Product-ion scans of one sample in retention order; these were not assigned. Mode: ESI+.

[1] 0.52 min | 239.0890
mz:239.0905 int:100, mz:220.0637 int:12, mz:221.0691 int:12, mz:136.0728 int:10, mz:141.0489 int:9, mz:208.0608 int:8, mz:122.0390 int:8, mz:122.0964 int:8, mz:154.9676 int:8, mz:192.0996 int:8, mz:150.0988 int:8, mz:174.0519 int:8, mz:185.0810 int:8, mz:196.9010 int:7, mz:112.9651 int:7, mz:194.1098 int:7, mz:197.0105 int:7, mz:84.0427 int:7, mz:116.0647 int:7, mz:193.0620 int:7, mz:89.0552 int:6, mz:139.0495 int:6, mz:177.1369 int:6, mz:148.0657 int:5, mz:221.8769 int:5, mz:219.0221 int:5

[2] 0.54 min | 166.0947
mz:120.0807 int:100

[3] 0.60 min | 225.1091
mz:225.1098 int:100, mz:167.0653 int:11, mz:163.0926 int:10, mz:209.1075 int:9, mz:207.0706 int:9, mz:179.0669 int:8, mz:165.0902 int:8, mz:157.0335 int:8, mz:181.0822 int:8, mz:153.0490 int:7, mz:137.0266 int:7, mz:165.0609 int:7, mz:205.0627 int:7, mz:111.0060 int:6, mz:180.0690 int:6, mz:171.1188 int:6, mz:207.1550 int:6, mz:213.0322 int:6, mz:140.0362 int:5, mz:221.0181 int:5, mz:160.0371 int:5, mz:162.9866 int:5, mz:209.0439 int:5, mz:185.9888 int:5, mz:202.9999 int:5, mz:87.0466 int:5, mz:111.9721 int:5, mz:118.0230 int:5, mz:178.0857 int:5, mz:111.0452 int:5, mz:120.0832 int:5, mz:150.0547 int:5, mz:206.0738 int:5, mz:209.0687 int:5, mz:136.9291 int:4, mz:143.0033 int:4

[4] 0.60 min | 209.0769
mz:209.0786 int:100, mz:137.0157 int:10, mz:138.0249 int:9, mz:174.0367 int:9, mz:123.0434 int:8, mz:154.0862 int:8, mz:160.0572 int:8, mz:192.0644 int:7, mz:111.0447 int:7, mz:149.0624 int:7, mz:109.0654 int:6, mz:173.0113 int:6, mz:148.1139 int:6, mz:155.0680 int:6, mz:158.9948 int:6, mz:164.0994 int:6, mz:89.0586 int:5, mz:133.0248 int:5, mz:191.0727 int:5, mz:161.0568 int:5, mz:149.1403 int:5, mz:98.9745 int:5, mz:103.0405 int:5, mz:190.0804 int:5, mz:191.0220 int:5, mz:114.0497 int:4

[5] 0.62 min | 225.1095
mz:225.1088 int:100, mz:207.0737 int:23, mz:178.0923 int:23, mz:167.0698 int:18, mz:156.0321 int:12, mz:181.0372 int:10, mz:155.0570 int:10, mz:150.0425 int:9, mz:215.0842 int:9, mz:111.0466 int:9, mz:190.0506 int:8, mz:208.0809 int:8, mz:141.0990 int:8, mz:207.1104 int:8, mz:212.0797 int:8, mz:209.1082 int:8, mz:115.0554 int:8, mz:139.0341 int:7, mz:172.9492 int:7, mz:99.0449 int:7, mz:208.0362 int:7, mz:209.0544 int:7, mz:209.1515 int:7, mz:122.0955 int:7, mz:173.1518 int:7, mz:223.0930 int:7, mz:107.0491 int:6, mz:125.0954 int:6, mz:191.0318 int:6, mz:151.0344 int:6, mz:168.0639 int:5, mz:181.1235 int:5, mz:186.0849 int:5

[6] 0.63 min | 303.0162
mz:221.0591 int:100, mz:186.0860 int:61, mz:223.0568 int:48, mz:301.0137 int:26, mz:222.0604 int:17, mz:185.0784 int:16, mz:224.0618 int:13, mz:147.0417 int:11, mz:219.0443 int:10, mz:204.0338 int:10, mz:191.0408 int:9, mz:124.0871 int:8, mz:151.0385 int:7, mz:155.0313 int:7, mz:158.0552 int:7, mz:165.0529 int:7, mz:125.0172 int:7, mz:207.0665 int:7, mz:209.1197 int:7, mz:187.1102 int:6, mz:177.1140 int:6, mz:186.9522 int:6, mz:301.0650 int:6, mz:301.0901 int:6, mz:115.0746 int:6, mz:153.0347 int:6, mz:136.1017 int:5, mz:162.9502 int:5, mz:222.0337 int:5, mz:247.0960 int:5, mz:123.0424 int:5, mz:173.0930 int:5, mz:274.0369 int:5, mz:102.0919 int:5, mz:114.0567 int:5, mz:141.0533 int:5

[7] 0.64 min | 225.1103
mz:225.1080 int:100, mz:165.0905 int:6, mz:101.0238 int:6, mz:151.0760 int:6, mz:207.1057 int:6, mz:206.0450 int:5, mz:148.1069 int:5, mz:193.0063 int:5, mz:161.0566 int:5, mz:168.0371 int:5, mz:206.0775 int:5, mz:161.0988 int:5, mz:169.0571 int:5, mz:189.1242 int:4, mz:191.0386 int:4, mz:101.0609 int:4, mz:109.0299 int:4, mz:112.0865 int:4, mz:125.0611 int:4, mz:143.0191 int:4, mz:143.9868 int:4, mz:176.9839 int:4, mz:187.0286 int:4, mz:197.0077 int:4, mz:112.0741 int:4, mz:108.0444 int:4, mz:136.0471 int:4, mz:187.0049 int:4, mz:206.1031 int:4, mz:119.0488 int:3, mz:149.1353 int:3, mz:178.0838 int:3, mz:202.9978 int:3, mz:209.0182 int:3

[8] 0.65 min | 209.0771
mz:209.0792 int:100, mz:123.0410 int:14, mz:169.0662 int:10, mz:125.0552 int:10, mz:84.9561 int:9, mz:103.0747 int:9, mz:122.0284 int:8, mz:123.0800 int:8, mz:135.1164 int:8, mz:139.0428 int:8, mz:111.0438 int:7, mz:134.0934 int:7, mz:169.0210 int:7, mz:162.0467 int:7, mz:146.0693 int:6, mz:113.0226 int:6, mz:174.0567 int:5

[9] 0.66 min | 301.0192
mz:221.0581 int:100, mz:186.0902 int:65, mz:301.0210 int:41, mz:185.0826 int:32, mz:223.0549 int:28, mz:222.0564 int:19, mz:161.0701 int:7, mz:188.0530 int:7, mz:219.0672 int:6, mz:156.0482 int:6, mz:213.0555 int:6, mz:236.0582 int:6, mz:151.0538 int:6, mz:154.0550 int:6, mz:279.0681 int:5, mz:299.1427 int:5, mz:217.0384 int:5, mz:128.0681 int:5, mz:263.0943 int:5, mz:115.0636 int:5, mz:121.0280 int:5, mz:210.0820 int:5, mz:121.0716 int:4, mz:241.0019 int:4, mz:288.0566 int:4, mz:102.1012 int:4, mz:107.0607 int:4, mz:170.0719 int:4, mz:245.1128 int:4, mz:299.0797 int:4, mz:130.0640 int:4, mz:140.0352 int:4, mz:159.0780 int:4, mz:215.0561 int:4

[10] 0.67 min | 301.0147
mz:221.0585 int:100, mz:186.0909 int:41, mz:185.0833 int:17, mz:223.0546 int:17, mz:222.0595 int:16, mz:301.0126 int:13, mz:108.0671 int:11, mz:204.0337 int:10, mz:201.0757 int:5, mz:99.0436 int:5, mz:169.0469 int:5, mz:199.1019 int:5, mz:219.0439 int:5, mz:274.1071 int:5, mz:192.0473 int:4, mz:211.0835 int:4

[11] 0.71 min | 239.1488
mz:239.1468 int:100, mz:89.0615 int:31, mz:133.0860 int:28, mz:182.1224 int:18, mz:214.9909 int:18, mz:225.0597 int:16, mz:91.0717 int:15, mz:222.0692 int:15, mz:230.0906 int:15, mz:90.0568 int:14, mz:165.0212 int:14, mz:180.0656 int:14, mz:161.0543 int:13, mz:223.1347 int:13, mz:151.0945 int:12, mz:154.0573 int:12, mz:87.0428 int:12, mz:117.0735 int:12, mz:165.0885 int:12, mz:195.1234 int:12, mz:168.0157 int:11, mz:170.0801 int:11, mz:175.0596 int:11, mz:181.9898 int:11, mz:192.0816 int:11, mz:173.0084 int:10, mz:177.0227 int:10, mz:178.0375 int:10, mz:219.0131 int:10, mz:134.0928 int:9, mz:200.0040 int:9, mz:219.0543 int:9, mz:179.0371 int:9

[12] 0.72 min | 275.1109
mz:275.1111 int:100, mz:187.0383 int:7, mz:202.0624 int:6, mz:123.0433 int:6, mz:167.0754 int:6, mz:174.0955 int:6, mz:187.0835 int:5, mz:219.0758 int:5, mz:168.1351 int:5, mz:217.1049 int:4, mz:173.0850 int:4, mz:196.0961 int:4, mz:257.0765 int:4, mz:147.0578 int:4, mz:195.1004 int:4, mz:235.0945 int:4, mz:129.0511 int:4, mz:193.9170 int:4, mz:210.0049 int:4, mz:229.0978 int:4, mz:184.0742 int:4, mz:143.0679 int:3
